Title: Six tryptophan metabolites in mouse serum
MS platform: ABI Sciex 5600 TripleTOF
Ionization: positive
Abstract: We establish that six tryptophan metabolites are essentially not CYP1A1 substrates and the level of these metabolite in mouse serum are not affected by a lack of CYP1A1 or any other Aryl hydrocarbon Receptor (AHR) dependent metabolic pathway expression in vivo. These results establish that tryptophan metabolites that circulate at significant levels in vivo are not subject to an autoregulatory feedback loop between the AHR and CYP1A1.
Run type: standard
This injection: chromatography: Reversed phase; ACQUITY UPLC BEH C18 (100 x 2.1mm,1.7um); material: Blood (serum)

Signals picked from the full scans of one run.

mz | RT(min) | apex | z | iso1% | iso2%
195.1377 | 11.74 | 1.7e2 | - | - | -
363.0720 | 11.74 | 1.6e2 | - | - | -
285.1274 | 11.74 | 1.4e2 | - | - | -
117.9595 | 11.74 | 1.3e2 | - | - | -
437.2337 | 11.74 | 1.3e2 | - | - | -
253.9089 | 11.74 | 1.2e2 | - | - | -
165.0906 | 11.74 | 1.2e2 | - | - | -
62.8649 | 11.74 | 1.2e2 | - | - | -
536.1638 | 11.74 | 9.6e1 | - | - | -
158.0954 | 11.74 | 9.1e1 | - | - | -
209.9428 | 11.74 | 9.0e1 | - | - | -
281.1358 | 11.74 | 8.7e1 | - | - | -
333.1367 | 11.74 | 8.5e1 | - | - | -
345.2009 | 11.74 | 7.7e1 | - | - | -
77.3425 | 11.74 | 7.3e1 | - | - | -
253.1408 | 11.79 | 6.8e1 | - | - | -
335.1553 | 11.79 | 5.9e1 | - | - | -
55.0084 | 11.83 | 2.0e2 | - | - | -
260.8876 | 11.83 | 5.6e1 | - | - | -
147.1151 | 11.83 | 4.1e1 | - | - | -
427.2092 | 11.87 | 4.2e2 | - | - | -
225.1482 | 11.87 | 2.6e2 | - | - | -
311.1835 | 11.87 | 9.5e1 | - | - | -
339.1761 | 11.92 | 1.5e2 | - | - | -
341.1898 | 11.92 | 6.4e1 | - | - | -
235.1320 | 11.92 | 6.2e1 | - | - | -
439.2559 | 11.92 | 5.1e1 | - | - | -
207.0326 | 11.96 | 5.5e2 | - | - | -
227.1639 | 11.96 | 2.6e2 | - | - | -
528.2995 | 11.96 | 1.7e2 | - | - | -
301.0749 | 11.96 | 1.3e2 | - | - | -
277.1421 | 11.96 | 1.2e2 | - | - | -
255.1585 | 11.96 | 1.1e2 | - | - | -
209.1165 | 11.96 | 9.1e1 | - | - | -
199.0945 | 11.96 | 7.3e1 | - | - | -
279.1186 | 11.96 | 6.5e1 | - | - | -
234.0965 | 11.96 | 5.5e1 | - | - | -
281.1711 | 12.00 | 1.0e2 | - | - | -
246.2427 | 12.00 | 6.6e1 | - | - | -
167.0706 | 12.00 | 5.4e1 | - | - | -
